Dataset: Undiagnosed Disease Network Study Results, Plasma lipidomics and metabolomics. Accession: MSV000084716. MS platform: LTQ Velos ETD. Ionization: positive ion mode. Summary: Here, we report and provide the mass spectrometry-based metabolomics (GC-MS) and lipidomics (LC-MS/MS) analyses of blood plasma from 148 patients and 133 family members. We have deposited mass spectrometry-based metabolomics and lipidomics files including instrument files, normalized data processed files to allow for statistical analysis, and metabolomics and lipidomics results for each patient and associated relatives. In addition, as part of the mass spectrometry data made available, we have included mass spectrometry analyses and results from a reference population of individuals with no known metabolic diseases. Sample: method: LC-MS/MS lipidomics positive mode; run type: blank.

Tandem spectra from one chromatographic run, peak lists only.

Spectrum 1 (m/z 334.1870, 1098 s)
101.1039: 23
113.1469: 20
115.1341: 24
149.0705: 21
157.1175: 19
169.2046: 27
171.1650: 25
215.1599: 38
316.2860: 66
317.2357: 100

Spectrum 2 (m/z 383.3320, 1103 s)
137.0869: 2
157.0951: 2
239.2258: 1
247.1954: 2
253.1367: 2
295.2527: 3
323.1447: 4
347.1957: 1
365.2806: 15
383.3338: 100

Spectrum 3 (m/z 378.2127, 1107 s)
97.0493: 33
99.0694: 40
113.0756: 31
115.1565: 25
156.9937: 40
248.2606: 24
318.1692: 38
359.3024: 24
360.2860: 100
361.2705: 88

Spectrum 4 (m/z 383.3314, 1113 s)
137.0845: 10
157.1054: 10
163.1130: 9
239.0858: 11
247.2298: 12
253.1286: 21
295.1645: 16
323.2258: 24
337.3465: 9
365.2918: 100

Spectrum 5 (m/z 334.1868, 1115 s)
97.1190: 25
101.1261: 36
113.1515: 29
115.1364: 30
157.0893: 21
169.1326: 24
171.1549: 31
299.2408: 22
316.2118: 100
317.2410: 90

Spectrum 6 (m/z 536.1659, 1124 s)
147.0661: 12
149.0454: 53
221.0852: 14
223.0643: 12
281.0519: 100
299.0627: 82
341.0191: 14
344.9776: 19
359.0297: 13
415.0380: 57

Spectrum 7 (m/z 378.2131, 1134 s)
97.0697: 32
99.0179: 45
113.0652: 22
115.0512: 26
123.0427: 20
157.0665: 31
317.9511: 25
343.1880: 22
360.2741: 97
361.2841: 100

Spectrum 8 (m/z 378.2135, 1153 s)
99.0603: 46
113.0984: 24
115.0401: 36
123.1519: 19
157.1370: 37
248.1978: 19
318.1555: 26
343.0781: 27
360.2256: 82
361.1719: 100

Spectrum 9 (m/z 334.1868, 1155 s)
101.0493: 24
109.0923: 25
149.0983: 18
157.0855: 17
169.1827: 24
171.1485: 20
215.0199: 24
299.2054: 16
316.1061: 61
317.1584: 100

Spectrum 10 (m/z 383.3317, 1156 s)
123.0774: 9
137.0941: 8
157.0643: 10
247.2744: 10
253.1023: 17
295.1136: 19
323.1866: 23
337.2328: 8
347.1888: 9
365.2415: 100

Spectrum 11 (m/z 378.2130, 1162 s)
97.0722: 20
99.0433: 37
101.0763: 20
113.1001: 29
157.0698: 25
248.2079: 23
318.1168: 25
343.1776: 22
360.2226: 100
361.1834: 81

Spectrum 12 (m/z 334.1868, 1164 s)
99.1288: 19
101.0551: 21
115.1340: 19
157.1076: 26
169.0771: 27
171.1167: 18
215.1617: 26
299.2911: 21
316.1215: 55
317.1815: 100

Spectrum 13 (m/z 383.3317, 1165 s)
123.0212: 10
157.1224: 10
163.1965: 12
239.1534: 10
253.2133: 19
295.1136: 19
323.1690: 24
337.2577: 12
347.2130: 10
365.2679: 100

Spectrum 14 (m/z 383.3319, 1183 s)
157.0686: 14
163.1915: 11
247.2328: 10
253.1535: 21
295.2369: 18
323.1965: 22
325.1960: 10
337.2903: 12
347.2866: 10
365.2852: 100

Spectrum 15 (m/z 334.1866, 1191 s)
97.1304: 39
99.1013: 30
101.0835: 32
113.1003: 28
115.0353: 29
157.0967: 25
215.1018: 33
299.2556: 27
316.1916: 92
317.1231: 100

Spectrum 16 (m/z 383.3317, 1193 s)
123.0818: 9
157.0921: 13
163.1232: 11
239.2213: 8
247.2114: 9
253.1527: 19
295.1382: 17
323.1972: 24
347.2390: 9
365.2519: 100

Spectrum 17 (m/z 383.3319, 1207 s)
123.0615: 10
157.0532: 10
247.1585: 11
253.1292: 20
295.1153: 17
309.0888: 9
323.1505: 27
327.0716: 9
347.2548: 13
365.2521: 100

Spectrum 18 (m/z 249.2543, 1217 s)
118.1426: 28
132.1091: 100
231.1481: 20

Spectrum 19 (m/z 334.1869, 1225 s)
97.0484: 21
99.0914: 24
101.0592: 33
113.1171: 20
169.1905: 23
171.2069: 22
215.1573: 30
299.1772: 26
316.2342: 76
317.1945: 100

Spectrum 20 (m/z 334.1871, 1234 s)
97.0399: 23
101.1226: 36
115.0808: 24
157.0430: 24
169.1568: 34
171.1038: 32
215.1230: 39
299.2574: 26
316.1886: 65
317.1527: 100

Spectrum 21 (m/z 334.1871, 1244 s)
101.1294: 32
111.1332: 21
113.1201: 20
157.1480: 20
169.1489: 20
171.1216: 21
215.2380: 25
299.2142: 25
316.2551: 70
317.1734: 100

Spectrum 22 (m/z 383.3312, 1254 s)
123.0793: 12
157.1505: 11
253.1312: 21
295.1792: 17
309.1688: 11
323.2107: 25
327.0819: 12
337.2541: 12
347.2780: 11
365.3032: 100

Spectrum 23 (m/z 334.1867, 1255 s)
97.0265: 27
101.1226: 27
113.0383: 19
115.0832: 25
157.1266: 19
169.1544: 34
171.1512: 24
215.2299: 49
316.2221: 70
317.1485: 100

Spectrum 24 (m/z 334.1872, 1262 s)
97.1238: 22
99.1254: 25
101.1136: 28
115.0474: 18
157.1515: 28
215.1250: 25
274.0668: 29
299.2433: 19
316.2116: 66
317.1389: 100

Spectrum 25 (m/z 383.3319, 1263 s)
157.0828: 1
163.1466: 1
247.2758: 1
253.1638: 2
271.1870: 1
295.1522: 2
323.1650: 3
327.1079: 18
365.2875: 14
383.3306: 100

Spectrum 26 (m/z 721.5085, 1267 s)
283.3414: 8
591.3478: 8
661.4980: 12
663.4236: 5
677.5625: 4
694.5872: 5
702.5789: 5
703.5075: 20
704.6079: 6
721.5056: 100

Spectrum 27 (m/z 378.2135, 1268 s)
97.1352: 21
99.0123: 36
115.1316: 27
123.1183: 26
157.1480: 32
248.2245: 23
318.0842: 42
343.2394: 28
360.3275: 100
361.2908: 96

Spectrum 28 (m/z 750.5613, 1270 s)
283.3482: 24
620.3798: 25
663.0696: 27
663.6724: 95
665.3711: 26
690.5309: 40
692.5620: 27
732.0169: 39
732.6982: 100
733.7025: 40

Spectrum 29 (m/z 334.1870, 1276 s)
101.1224: 30
123.1427: 17
149.0922: 20
169.1247: 19
171.1518: 28
215.1619: 48
274.2507: 19
299.1571: 20
316.2274: 84
317.1817: 100

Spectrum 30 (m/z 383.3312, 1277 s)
163.1496: 2
247.2943: 2
253.1818: 2
295.1470: 3
323.1462: 4
327.1179: 21
337.2375: 2
347.2905: 2
365.2953: 14
383.3321: 100

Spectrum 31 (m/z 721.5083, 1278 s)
97.0645: 70
224.9806: 51
235.1661: 43
283.2613: 100
284.2681: 44
392.2329: 52
458.3925: 47
464.3050: 48
615.6453: 50
699.2115: 44

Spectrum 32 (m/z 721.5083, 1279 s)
477.3663: 26
574.4231: 24
591.4481: 55
661.0527: 33
661.6762: 58
663.4825: 23
694.6859: 37
702.8989: 38
703.6122: 100
704.6128: 31

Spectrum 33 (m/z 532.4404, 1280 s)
472.2434: 4
497.4066: 11
514.3981: 21
515.3837: 100

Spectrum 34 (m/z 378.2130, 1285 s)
97.0337: 29
99.0875: 36
113.1036: 19
115.0521: 27
157.1265: 27
318.0843: 51
342.2863: 19
343.2379: 36
360.2862: 100
361.2443: 79

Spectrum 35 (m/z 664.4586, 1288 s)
552.3664: 12
607.6423: 22
608.4334: 100

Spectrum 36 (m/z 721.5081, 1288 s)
97.0646: 48
99.0444: 58
133.0859: 67
184.0740: 100
193.0850: 62
237.1112: 45
283.2620: 88
464.3066: 67
574.4882: 44
694.6046: 89

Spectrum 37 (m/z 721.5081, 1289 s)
477.2277: 26
575.5296: 32
591.2764: 68
661.3777: 75
663.6132: 39
685.5340: 26
694.7397: 71
702.8389: 46
703.6532: 100
704.6465: 42

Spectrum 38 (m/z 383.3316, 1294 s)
123.1229: 9
157.1313: 10
247.2342: 11
253.1082: 19
295.1667: 18
323.1630: 28
327.1154: 96
337.2413: 10
347.2379: 12
365.2897: 100

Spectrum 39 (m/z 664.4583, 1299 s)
552.3701: 13
607.6365: 21
608.4401: 100

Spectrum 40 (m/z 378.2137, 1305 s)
99.0270: 32
115.1168: 27
141.0683: 19
157.1265: 26
248.1396: 22
318.0310: 35
343.2617: 21
359.4143: 28
360.2930: 100
361.1850: 81

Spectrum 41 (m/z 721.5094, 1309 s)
283.2276: 26
591.3854: 51
633.4563: 27
661.3560: 71
677.3794: 22
685.3638: 33
694.7164: 76
702.9315: 32
703.5660: 100
704.4943: 34

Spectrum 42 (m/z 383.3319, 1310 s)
137.1597: 11
157.1051: 12
247.2098: 14
253.1507: 23
295.2318: 22
323.2241: 25
325.1888: 12
327.1208: 93
337.2852: 11
365.2949: 100

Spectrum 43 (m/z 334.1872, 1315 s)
109.0630: 18
113.0555: 21
123.0749: 18
157.0871: 22
171.1598: 18
215.1401: 33
274.0046: 29
299.1832: 25
316.2522: 60
317.1798: 100

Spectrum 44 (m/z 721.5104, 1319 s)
97.0644: 73
99.0446: 69
123.0415: 67
137.0577: 70
195.1000: 77
283.2635: 73
284.2661: 92
464.3075: 64
496.2597: 70
694.5999: 100

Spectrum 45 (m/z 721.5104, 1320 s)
591.2513: 10
633.2355: 4
660.7805: 4
661.5427: 12
663.5398: 4
694.7150: 7
702.8127: 5
703.5396: 13
704.5173: 7
721.5183: 100

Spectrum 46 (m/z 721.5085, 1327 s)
97.0644: 55
122.0802: 52
123.0418: 54
133.0859: 48
169.0482: 57
282.1220: 44
283.2652: 100
464.3094: 54
465.2480: 57
694.5933: 41

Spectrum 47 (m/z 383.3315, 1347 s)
123.1334: 8
157.0968: 10
163.1923: 9
239.0998: 8
247.2080: 8
253.1785: 17
295.1392: 17
323.1981: 23
327.0963: 60
365.2803: 100

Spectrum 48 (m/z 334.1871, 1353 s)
101.1328: 20
113.0593: 19
157.1213: 22
169.1776: 17
171.1627: 21
215.1860: 41
274.1592: 15
299.1392: 28
316.2259: 70
317.2551: 100

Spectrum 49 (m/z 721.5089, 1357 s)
465.4043: 37
589.3936: 19
591.4172: 43
661.4163: 92
663.5096: 39
685.3955: 35
694.7197: 68
702.7910: 32
703.6580: 100
704.6203: 31

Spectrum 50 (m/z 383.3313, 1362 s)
123.0449: 11
157.1049: 10
239.2113: 13
253.1704: 17
295.2435: 13
323.2256: 21
327.1136: 53
337.2436: 9
347.2412: 9
365.3004: 100

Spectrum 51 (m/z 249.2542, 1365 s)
118.1283: 28
132.1106: 100
231.1374: 16

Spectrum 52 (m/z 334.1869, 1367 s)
99.1013: 14
101.0618: 21
115.0786: 17
167.1316: 17
171.1109: 19
215.2050: 42
274.1206: 31
299.1814: 21
316.2756: 78
317.2236: 100

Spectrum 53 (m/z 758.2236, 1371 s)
149.0455: 50
221.0854: 43
225.0440: 25
281.0521: 100
299.0628: 70
341.0193: 62
355.0714: 56
359.0297: 51
415.0382: 69
429.0902: 34

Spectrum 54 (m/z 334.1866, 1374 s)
99.0840: 21
113.0698: 25
157.1343: 28
169.0457: 32
215.1182: 33
270.8941: 20
274.1728: 24
299.2055: 27
316.2124: 84
317.2581: 100

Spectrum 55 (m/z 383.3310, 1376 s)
123.0209: 1
157.1088: 1
163.1466: 1
247.2506: 2
253.0936: 3
295.1538: 2
323.1583: 4
327.0815: 8
365.2687: 16
383.3331: 100

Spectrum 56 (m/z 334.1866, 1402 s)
96.9946: 20
99.0299: 23
113.1161: 23
169.1855: 20
171.0694: 27
215.2100: 36
274.2098: 27
299.2122: 25
316.1053: 72
317.1794: 100

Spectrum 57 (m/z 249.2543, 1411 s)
118.1086: 29
132.1353: 100
231.1190: 16

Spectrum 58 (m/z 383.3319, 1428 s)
157.1999: 10
183.2104: 8
247.2252: 10
253.0688: 20
295.1817: 17
323.2722: 25
327.1212: 45
337.3169: 9
347.3025: 9
365.2722: 100

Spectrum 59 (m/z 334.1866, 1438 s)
97.0619: 30
157.1202: 23
169.0953: 24
171.1189: 35
215.2123: 77
274.2097: 27
288.2695: 23
299.1533: 28
316.2058: 100
317.1514: 96

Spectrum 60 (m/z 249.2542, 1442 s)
118.1351: 27
132.1451: 100
231.1507: 17

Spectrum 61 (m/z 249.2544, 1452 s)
118.1304: 30
132.1334: 100
231.1601: 15

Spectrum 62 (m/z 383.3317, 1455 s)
123.0291: 2
157.1060: 1
183.1836: 1
247.2736: 1
253.1453: 3
295.1981: 2
323.1941: 3
327.0791: 6
365.2935: 15
383.3340: 100

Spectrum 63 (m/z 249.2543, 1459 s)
118.1488: 30
132.1658: 100
231.1613: 15

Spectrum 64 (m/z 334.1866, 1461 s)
101.1216: 17
115.1338: 20
157.1845: 17
169.1512: 15
171.1895: 11
215.0954: 55
274.2025: 34
299.1312: 15
316.2008: 89
317.1546: 100

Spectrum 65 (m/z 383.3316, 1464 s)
157.1736: 12
239.1716: 9
247.2490: 9
253.1482: 17
295.1736: 13
323.0881: 26
325.2927: 8
327.1414: 42
347.3140: 9
365.2518: 100

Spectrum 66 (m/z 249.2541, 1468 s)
132.1499: 100
231.1678: 14

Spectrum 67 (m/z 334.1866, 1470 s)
101.1189: 12
115.1121: 19
157.1664: 14
169.1942: 17
171.1518: 15
215.1542: 46
274.2372: 17
299.1678: 19
316.1809: 100
317.1530: 77

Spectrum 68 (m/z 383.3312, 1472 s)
157.1689: 10
183.1414: 11
253.1346: 19
295.1477: 15
311.3075: 17
312.3544: 10
323.1338: 26
327.1872: 35
337.2395: 10
365.2355: 100

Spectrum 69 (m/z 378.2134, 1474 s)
99.0404: 28
115.0860: 27
157.1317: 23
195.1260: 20
318.1020: 54
319.1998: 34
343.1490: 44
359.7278: 59
360.3410: 100
361.1891: 93

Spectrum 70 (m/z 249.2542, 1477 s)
118.1347: 29
132.1415: 100
231.1906: 15

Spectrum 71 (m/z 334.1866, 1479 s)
99.0899: 16
101.0795: 19
115.1283: 20
171.0133: 19
215.1269: 61
274.1730: 23
292.2300: 26
299.1816: 23
316.2413: 100
317.1620: 73

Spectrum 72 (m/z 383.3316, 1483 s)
157.0874: 11
163.1366: 11
239.2237: 13
253.2373: 17
295.1363: 14
323.1938: 27
327.1015: 36
337.2632: 10
365.2657: 100
366.1729: 11

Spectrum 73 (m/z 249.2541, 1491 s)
118.1144: 30
132.1468: 100
231.1086: 11

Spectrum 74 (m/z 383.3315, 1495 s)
157.0923: 2
163.1444: 1
247.2361: 2
253.1603: 2
295.1209: 2
323.2181: 3
327.1053: 4
337.2386: 1
365.2645: 13
383.3275: 100

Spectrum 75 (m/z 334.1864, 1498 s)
99.0647: 14
113.0646: 17
115.0671: 15
149.1403: 15
169.1002: 19
171.1373: 17
215.1485: 51
299.1686: 15
316.2765: 79
317.2010: 100

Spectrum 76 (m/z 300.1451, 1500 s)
199.0997: 35
200.0839: 33
239.1138: 7
240.1497: 25
241.0607: 7
254.0979: 14
255.1777: 8
258.1944: 14
282.1281: 72
283.1685: 100

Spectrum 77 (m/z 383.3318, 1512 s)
163.2071: 7
247.2669: 8
253.1457: 14
295.0914: 14
323.0883: 23
325.1676: 9
327.1034: 28
337.3086: 8
341.2024: 8
365.2601: 100

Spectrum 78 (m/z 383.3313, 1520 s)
157.1278: 11
163.1192: 12
239.2054: 12
247.2533: 16
253.1485: 20
295.1069: 17
323.2789: 28
327.0757: 37
347.1478: 10
365.2848: 100

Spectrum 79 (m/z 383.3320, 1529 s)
123.1085: 8
137.1309: 9
157.1907: 9
247.2385: 10
253.1578: 16
295.1435: 14
309.2925: 9
323.2051: 27
327.0807: 29
365.2890: 100

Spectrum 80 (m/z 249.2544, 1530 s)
118.1368: 30
132.1247: 100
231.1612: 11

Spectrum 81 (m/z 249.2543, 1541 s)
118.1177: 28
132.1282: 100
231.1194: 12

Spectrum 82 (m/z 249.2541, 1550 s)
118.1395: 29
132.1017: 100
231.1549: 12

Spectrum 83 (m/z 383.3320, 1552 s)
123.0948: 1
157.1035: 2
239.1980: 2
247.3033: 1
253.1784: 2
295.1701: 2
323.1566: 4
327.1151: 3
365.2833: 15
383.3337: 100

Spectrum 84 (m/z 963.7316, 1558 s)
291.2450: 22
347.2729: 15
655.5794: 100
945.8323: 27
946.9194: 4

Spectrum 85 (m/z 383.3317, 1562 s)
157.1133: 11
163.1781: 8
239.1235: 8
247.2114: 11
253.1154: 13
295.2076: 13
323.0946: 20
327.0587: 34
337.2870: 9
365.2545: 100

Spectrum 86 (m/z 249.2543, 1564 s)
118.1271: 28
132.1367: 100
231.2120: 11

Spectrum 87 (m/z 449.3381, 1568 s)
141.1261: 6
239.1190: 4
291.1974: 5
335.1718: 13
361.3008: 6
389.1817: 11
391.1926: 8
431.3314: 36
432.2738: 10
449.3427: 100

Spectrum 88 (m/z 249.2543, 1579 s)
118.1083: 26
132.1193: 100
231.1749: 12

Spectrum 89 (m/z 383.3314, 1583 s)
123.1337: 8
157.1217: 9
239.2554: 7
247.2491: 11
253.1856: 14
295.1746: 13
323.1721: 23
327.0930: 31
347.1331: 8
365.2495: 100

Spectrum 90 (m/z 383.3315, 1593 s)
157.0884: 11
163.1735: 9
247.2998: 8
253.1422: 17
295.2265: 11
323.2072: 20
327.1365: 30
337.2609: 8
347.3752: 8
365.3051: 100

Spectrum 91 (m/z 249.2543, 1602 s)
118.1062: 31
132.1434: 100
231.1369: 12

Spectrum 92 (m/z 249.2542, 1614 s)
118.1393: 27
132.1206: 100
231.1625: 12

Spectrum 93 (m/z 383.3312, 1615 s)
157.0909: 12
163.0896: 10
247.2321: 11
253.1377: 13
295.1065: 12
323.2186: 21
327.1334: 29
347.3041: 13
365.2871: 100
366.1421: 10

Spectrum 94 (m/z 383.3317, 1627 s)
157.0892: 13
163.1707: 10
239.1379: 9
247.2818: 8
253.2222: 14
295.2480: 13
323.1613: 22
325.1682: 8
327.0516: 38
365.2826: 100

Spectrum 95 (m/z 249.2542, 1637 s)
118.1135: 29
132.1053: 100
231.1286: 10

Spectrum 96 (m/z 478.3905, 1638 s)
418.2510: 15
419.2544: 11
420.3297: 11
421.2017: 15
442.2594: 13
443.3141: 15
460.3583: 62
461.2665: 68
469.3924: 14
478.3862: 100

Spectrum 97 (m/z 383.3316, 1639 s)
157.1835: 12
247.3030: 12
253.2836: 11
295.1483: 11
323.1591: 21
325.2859: 9
327.1498: 38
337.2256: 9
365.2953: 100
366.1600: 12

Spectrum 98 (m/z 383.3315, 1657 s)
157.2035: 13
247.2538: 10
253.1713: 18
271.1818: 8
295.2044: 13
323.2727: 23
325.1928: 9
327.1472: 40
347.2667: 9
365.3763: 100

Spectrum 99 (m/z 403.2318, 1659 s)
283.2640: 100
284.2675: 22
384.2294: 10

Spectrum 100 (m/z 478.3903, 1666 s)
393.2254: 8
418.3588: 17
419.2087: 16
421.1708: 10
442.4691: 9
443.2872: 12
459.4843: 12
460.3989: 47
461.2608: 59
478.3965: 100
